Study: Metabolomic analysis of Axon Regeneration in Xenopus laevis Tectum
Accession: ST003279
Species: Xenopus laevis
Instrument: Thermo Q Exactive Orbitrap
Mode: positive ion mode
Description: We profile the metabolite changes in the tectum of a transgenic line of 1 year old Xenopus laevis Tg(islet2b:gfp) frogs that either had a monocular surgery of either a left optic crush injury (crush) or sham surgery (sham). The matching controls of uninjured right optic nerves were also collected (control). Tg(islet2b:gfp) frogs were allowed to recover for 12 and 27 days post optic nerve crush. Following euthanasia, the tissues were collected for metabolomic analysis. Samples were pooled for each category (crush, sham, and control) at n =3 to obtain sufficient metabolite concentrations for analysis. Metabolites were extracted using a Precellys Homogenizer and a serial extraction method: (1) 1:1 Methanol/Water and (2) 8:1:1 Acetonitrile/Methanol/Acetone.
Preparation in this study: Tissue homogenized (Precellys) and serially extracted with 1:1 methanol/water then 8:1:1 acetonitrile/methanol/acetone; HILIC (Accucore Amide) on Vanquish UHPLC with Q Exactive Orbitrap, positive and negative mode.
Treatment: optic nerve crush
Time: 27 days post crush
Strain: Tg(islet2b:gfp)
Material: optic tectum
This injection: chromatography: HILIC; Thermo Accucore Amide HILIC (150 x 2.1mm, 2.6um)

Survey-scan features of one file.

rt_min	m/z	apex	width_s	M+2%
0.59	320.288	9.1e4	6	-
0.59	82.053	9.0e4	6	-
0.59	90.092	9.0e4	4	-
0.59	368.424	8.9e4	5	-
0.59	310.273	8.7e4	7	-
0.59	278.066	8.7e4	5	-
0.59	315.177	8.6e4	10	-
0.59	239.148	8.6e4	6	-
0.59	713.443	8.6e4	9	-
0.59	210.133	8.5e4	7	-
0.59	520.331	8.3e4	9	-
0.59	140.068	8.3e4	6	-
0.59	817.468	8.3e4	5	-
0.59	380.213	8.2e4	4	-
0.59	317.048	8.2e4	6	-
0.59	245.135	8.1e4	6	-
0.59	158.117	7.9e4	7	-
0.59	327.250	7.9e4	9	-
0.59	474.291	7.4e4	5	-
0.59	155.117	7.2e4	5	-
0.59	259.151	7.1e4	3	-
0.59	157.170	7.0e4	4	-
0.59	861.494	6.8e4	7	-
0.59	87.697	6.7e4	4	-
0.59	364.341	6.6e4	9	-
0.59	131.154	6.6e4	13	-
0.59	271.130	6.5e4	8	-
0.59	90.977	6.3e4	5	-
0.59	299.182	6.1e4	10	-
0.59	371.239	6.0e4	4	-
0.59	75.094	6.0e4	7	-
0.59	87.693	5.9e4	14	-
0.59	87.698	5.8e4	4	-
0.59	407.167	5.8e4	12	-
0.59	329.193	5.7e4	12	-
0.59	138.067	5.5e4	6	-
0.59	294.938	5.4e4	12	-
0.59	722.507	5.1e4	6	-
0.59	227.125	5.0e4	10	-
0.67	118.086	4.6e5	4	-
0.67	641.365	4.5e5	4	-
0.67	168.113	4.5e5	3	-
0.67	597.338	4.5e5	4	-
0.67	196.206	4.2e5	3	-
0.67	215.125	4.2e5	4	-
0.67	553.312	4.1e5	4	-
0.67	331.208	4.1e5	4	-
0.67	365.156	4.0e5	3	-
0.67	146.980	4.0e5	4	-
0.67	119.118	3.9e5	4	-
0.67	576.409	3.8e5	3	-
0.67	321.130	3.7e5	4	-
0.67	391.192	3.5e5	4	-
0.67	389.176	3.3e5	4	-
0.67	193.133	3.3e5	4	-
0.67	182.128	3.2e5	4	-
0.67	346.309	3.2e5	4	-
0.67	349.182	3.1e5	4	-
0.67	409.182	3.1e5	4	-
0.67	255.156	3.0e5	4	-
0.67	312.289	2.9e5	4	-
0.67	532.383	2.9e5	4	-
0.67	620.435	2.9e5	4	-
0.67	127.123	2.9e5	4	-
0.67	300.201	2.8e5	4	-
0.67	493.312	2.8e5	4	-
0.67	685.391	2.8e5	3	-
0.67	308.242	2.7e5	3	-
0.67	277.104	2.7e5	4	-
0.67	100.112	2.7e5	4	-
0.67	114.128	2.6e5	4	-
0.67	169.133	2.5e5	3	-
0.67	509.286	2.5e5	4	-
0.67	488.357	2.5e5	4	-
0.67	344.227	2.5e5	4	-
0.67	664.461	2.4e5	3	-
0.67	182.190	2.4e5	4	-
0.67	251.185	2.3e5	3	-
0.67	388.253	2.3e5	4	-
0.67	453.208	2.3e5	3	-
0.67	314.304	2.3e5	9	-
0.67	240.180	2.2e5	4	-
0.67	158.154	2.2e5	4	-
0.67	160.133	2.2e5	3	-
0.67	270.278	2.2e5	3	-
0.67	371.091	2.2e5	4	-
0.67	155.144	2.2e5	4	-
0.67	537.338	2.1e5	4	-
0.67	233.078	2.1e5	4	-
0.67	375.161	2.0e5	4	-
0.67	729.417	2.0e5	4	-
0.67	296.242	1.9e5	4	-
0.67	122.096	1.9e5	4	-
0.67	393.208	1.9e5	4	-
0.67	708.487	1.8e5	4	-
0.67	581.364	1.8e5	3	-
0.67	318.291	1.8e5	4	-
0.67	330.315	1.8e5	3	-
0.67	129.102	1.7e5	5	-
0.67	387.086	1.7e5	4	-
0.67	129.139	1.7e5	3	-
0.67	318.278	1.7e5	3	-
0.67	280.299	1.7e5	4	-
0.67	289.140	1.7e5	4	-
0.67	226.951	1.7e5	4	-
0.67	256.175	1.6e5	4	-
0.67	222.169	1.6e5	4	-
0.67	155.154	1.6e5	4	-
0.67	449.286	1.5e5	4	-
0.67	497.234	1.5e5	4	-
0.67	336.273	1.5e5	4	-
0.67	268.211	1.5e5	4	-
0.67	205.191	1.4e5	4	-
0.67	374.341	1.4e5	9	-
0.67	150.127	1.4e5	4	-
0.67	625.390	1.4e5	4	-
0.67	172.169	1.3e5	4	-
0.67	432.279	1.3e5	4	-
0.67	123.079	1.3e5	4	-
0.67	495.089	1.3e5	4	-
0.67	221.185	1.3e5	4	-
0.67	108.081	1.3e5	4	-
0.67	328.232	1.3e5	3	-
0.67	302.283	1.3e5	3	-
0.67	174.148	1.3e5	4	-
0.67	212.149	1.3e5	4	-
0.67	144.138	1.3e5	3	-
0.67	421.316	1.2e5	3	-
0.67	437.235	1.2e5	4	-
0.67	773.443	1.2e5	3	-
0.67	117.102	1.2e5	3	-
0.67	348.325	1.2e5	3	-
0.67	425.286	1.2e5	4	-
0.67	195.122	1.2e5	4	-
0.67	186.185	1.2e5	4	-
0.67	114.104	1.2e5	9	-
0.67	342.101	1.2e5	4	-
0.67	136.112	1.2e5	4	-
0.67	109.076	1.2e5	4	-
0.67	342.336	1.2e5	3	-
0.67	115.123	1.2e5	4	-
0.67	465.260	1.1e5	4	-
0.67	368.424	1.1e5	4	-
0.67	250.201	1.1e5	4	-
0.67	254.284	1.1e5	3	-
0.67	479.094	1.1e5	3	-
0.67	157.170	1.1e5	3	-
0.67	444.331	1.1e5	4	-
0.67	128.143	1.0e5	3	-
0.67	224.175	1.0e5	3	-
0.67	116.143	1.0e5	4	-
0.67	156.042	1.0e5	4	-
0.67	228.268	1.0e5	5	-
0.67	271.151	1.0e5	3	-
0.67	173.078	1.0e5	4	-
0.67	669.416	1.0e5	4	-
0.67	81.045	1.0e5	4	-
0.67	270.315	9.8e4	5	-
0.67	320.294	9.7e4	13	-
0.67	193.181	9.7e4	10	-
0.67	140.068	9.6e4	4	-
0.67	85.076	9.6e4	4	-
0.67	214.216	9.1e4	3	-
0.67	242.925	9.0e4	6	-
0.67	183.149	8.8e4	5	-
0.67	752.514	8.7e4	4	-
0.67	541.261	8.7e4	4	-
0.67	708.509	8.6e4	9	-
0.67	94.065	8.5e4	4	-
0.67	294.278	8.5e4	4	-
0.67	341.265	8.3e4	3	-
0.67	148.133	8.2e4	8	-
0.67	197.164	8.2e4	5	-
0.67	476.305	8.1e4	4	-
0.67	202.180	8.1e4	4	-
0.67	481.261	8.1e4	4	-
0.67	123.092	8.0e4	7	-
0.67	242.247	7.9e4	4	-
0.67	196.144	7.7e4	3	-
0.67	329.172	7.5e4	3	-
0.67	389.250	7.5e4	5	-
0.67	817.468	7.3e4	5	-
0.67	90.977	7.2e4	5	-
0.67	326.253	6.9e4	4	-
0.67	796.539	6.8e4	3	-
0.67	328.320	6.7e4	3	-
0.67	516.388	6.5e4	5	-
0.67	81.988	6.3e4	4	-
0.67	101.108	6.3e4	4	-
0.67	736.541	6.2e4	9	-
0.67	181.169	6.2e4	5	-
0.67	347.182	6.0e4	4	-
0.67	585.286	5.8e4	4	-
0.67	457.276	5.8e4	3	-
0.67	99.092	5.6e4	5	-
0.67	176.139	5.4e4	5	-
0.67	355.281	5.3e4	4	-
0.67	106.086	5.1e4	4	-
0.69	87.092	4.5e5	4	-
0.69	95.061	1.9e5	3	-
0.69	121.016	1.6e5	4	-
0.69	84.064	9.5e4	3	-
0.69	87.694	9.1e4	5	-
0.69	378.197	9.0e4	9	-
0.76	79.990	3.7e5	3	-
0.76	87.092	8.0e4	4	-
0.76	709.513	5.5e4	5	-
0.76	268.211	5.3e4	4	-
0.85	87.092	1.0e5	3	-
0.85	121.016	9.4e4	5	-
0.87	432.237	4.6e5	4	-
0.87	527.310	4.6e5	4	-
0.87	263.088	4.6e5	4	-
0.87	421.316	4.5e5	4	-
0.87	304.299	4.4e5	4	-
0.87	282.315	4.0e5	4	-
0.87	453.166	3.6e5	4	-
0.87	144.982	3.6e5	4	-
0.87	337.145	3.4e5	4	-
0.87	87.100	3.4e5	3	-
0.87	300.325	3.4e5	4	-
0.87	434.311	3.2e5	4	-
0.87	203.175	3.1e5	4	-
0.87	118.123	3.0e5	4	-
0.87	360.361	2.9e5	4	-
0.87	488.357	2.9e5	4	-
0.87	443.333	2.9e5	4	-
0.87	437.192	2.8e5	4	-
0.87	125.107	2.7e5	4	-
0.87	100.112	2.6e5	4	-
0.87	518.310	2.6e5	4	-
0.87	299.120	2.5e5	4	-
0.87	487.359	2.5e5	4	-
0.87	95.061	2.5e5	4	-
0.87	256.299	2.5e5	4	-
0.87	103.095	2.5e5	5	-
0.87	168.113	2.4e5	4	-
0.87	597.338	2.3e5	4	-
0.87	415.302	2.2e5	4	-
0.87	118.086	2.2e5	4	-
0.87	721.505	2.2e5	4	13
0.87	217.104	2.1e5	4	-
0.87	116.107	2.1e5	4	-
0.87	102.128	2.1e5	4	-
0.87	399.250	2.0e5	4	-
0.87	119.118	2.0e5	4	-
0.87	449.347	2.0e5	4	-
0.87	261.130	2.0e5	4	-
0.87	429.317	1.9e5	4	-
0.87	207.075	1.9e5	4	-
0.87	141.102	1.9e5	4	-
0.87	305.156	1.9e5	4	-
0.87	81.045	1.9e5	4	-
0.87	483.164	1.9e5	4	-
0.87	273.166	1.9e5	4	-
0.87	641.364	1.9e5	4	-
0.87	553.312	1.9e5	4	-
0.87	123.079	1.8e5	4	-
0.87	414.214	1.8e5	4	-
0.87	296.294	1.8e5	4	-
0.87	399.307	1.8e5	4	-
0.87	635.375	1.7e5	4	-
0.87	321.130	1.7e5	4	-
0.87	516.294	1.7e5	4	-
0.87	146.980	1.6e5	4	-
0.87	459.328	1.6e5	4	-
0.87	141.138	1.6e5	4	-
0.87	461.347	1.6e5	4	-
0.87	477.342	1.6e5	4	-
0.87	365.156	1.6e5	4	-
0.87	680.478	1.6e5	4	-
0.87	277.113	1.6e5	4	-
0.87	679.401	1.6e5	4	-
0.87	179.063	1.5e5	4	-
0.87	685.391	1.5e5	4	-
0.87	401.286	1.5e5	4	-
0.87	394.352	1.4e5	4	-
0.87	153.138	1.4e5	4	-
0.87	591.349	1.4e5	4	-
0.87	438.378	1.4e5	4	-
0.87	101.108	1.4e5	5	-
0.87	503.333	1.4e5	4	-
0.87	409.182	1.3e5	4	-
0.87	708.510	1.3e5	4	-
0.87	473.343	1.3e5	4	-
0.87	182.128	1.3e5	4	-
0.87	867.523	1.3e5	4	-
0.87	85.076	1.3e5	4	-
0.87	482.404	1.3e5	4	-
0.87	349.182	1.2e5	4	-
0.87	94.065	1.2e5	3	-
0.87	139.123	1.2e5	4	-
0.87	547.359	1.2e5	4	-
0.87	277.104	1.2e5	4	-
0.87	619.401	1.2e5	4	-
0.87	312.289	1.2e5	4	-
0.87	493.312	1.2e5	4	-
0.87	219.095	1.2e5	4	-
0.87	775.552	1.1e5	3	-
0.87	346.309	1.1e5	4	-
0.87	140.068	1.1e5	4	-
0.87	391.192	1.1e5	4	-
0.87	371.276	1.0e5	4	-
0.87	385.291	1.0e5	4	-
0.87	475.302	1.0e5	4	-
0.87	519.328	1.0e5	4	-
0.87	531.385	1.0e5	4	-
0.87	531.349	1.0e5	4	-
0.87	459.307	9.9e4	4	-
0.87	581.364	9.8e4	4	-
0.87	108.081	9.7e4	4	-
0.87	487.323	9.6e4	4	-
0.87	509.286	9.6e4	4	-
0.87	155.144	9.5e4	4	-
0.87	129.102	9.4e4	4	-
0.87	114.128	9.4e4	4	-
0.87	279.083	9.4e4	3	-
0.87	445.312	9.3e4	4	-
0.87	537.338	9.3e4	4	-
0.87	127.123	9.2e4	4	-
0.87	453.208	9.1e4	4	-
0.87	575.375	9.1e4	4	59
0.87	301.075	8.9e4	4	-
0.87	526.430	8.9e4	4	-
0.87	454.372	8.7e4	4	-
0.87	132.003	8.7e4	4	-
0.87	429.372	8.6e4	4	-
0.87	169.133	8.6e4	4	-
0.87	424.362	8.6e4	4	-
0.87	90.977	8.6e4	5	-
0.87	729.416	8.5e4	4	-
0.87	366.320	8.5e4	4	-
0.87	431.276	8.5e4	4	-
0.87	620.435	8.3e4	4	-
0.87	371.091	8.2e4	4	-
0.87	106.086	8.1e4	4	-
0.87	314.304	8.1e4	4	-
0.87	591.385	7.9e4	4	-
0.87	270.278	7.8e4	4	-
0.87	226.951	7.8e4	4	-
0.87	160.133	7.8e4	4	-
0.87	468.388	7.7e4	4	-
0.87	156.042	7.7e4	4	-
0.87	221.185	7.6e4	4	-
0.87	503.354	7.3e4	4	-
0.87	410.346	7.3e4	4	-
0.87	497.234	7.3e4	5	-
0.87	122.096	7.3e4	4	-
0.87	457.276	7.2e4	5	-
0.87	489.317	7.2e4	4	-
0.87	449.286	7.2e4	4	-
0.87	158.154	7.2e4	4	-
0.87	703.422	7.1e4	4	-
0.87	342.101	7.1e4	4	-
0.87	421.231	7.1e4	4	-
0.87	99.092	7.1e4	8	-
0.87	457.302	7.1e4	5	-
0.87	81.988	7.1e4	4	-
0.87	625.391	7.1e4	4	-
0.87	517.369	7.1e4	4	-
0.87	576.408	7.1e4	4	-
0.87	380.336	7.1e4	4	-
0.87	443.297	7.0e4	5	-
0.87	533.344	7.0e4	4	-
0.87	256.175	6.8e4	4	-
0.87	233.078	6.8e4	4	-
0.87	773.443	6.7e4	4	-
0.87	570.419	6.7e4	4	-
0.87	186.185	6.6e4	6	-
0.87	212.149	6.5e4	4	-
0.87	445.291	6.5e4	4	-
0.87	396.331	6.5e4	4	-
0.87	498.398	6.3e4	4	-
0.87	357.260	6.3e4	4	-
0.87	512.414	6.2e4	4	-
0.87	547.323	6.2e4	4	-
0.87	352.305	6.2e4	4	-
0.87	158.964	6.2e4	6	-
0.87	643.373	6.2e4	4	-
0.87	570.456	6.1e4	4	-
0.87	188.164	6.1e4	4	-
0.87	130.159	6.0e4	4	-
0.87	193.133	6.0e4	4	-
0.87	505.312	6.0e4	4	-
0.87	300.201	5.9e4	4	-
0.87	541.261	5.9e4	4	-
0.87	663.406	5.8e4	4	-
0.87	172.169	5.7e4	4	-
0.87	532.382	5.7e4	4	-
0.87	129.138	5.7e4	5	-
0.87	461.286	5.7e4	4	-
0.87	318.278	5.6e4	4	-
0.87	500.299	5.5e4	4	-
0.87	488.299	5.5e4	4	-
0.87	144.138	5.5e4	6	-
0.87	415.281	5.4e4	5	-
0.87	669.417	5.4e4	4	-
0.87	164.040	5.4e4	4	-
0.87	773.492	5.4e4	4	-
0.87	174.148	5.4e4	5	-
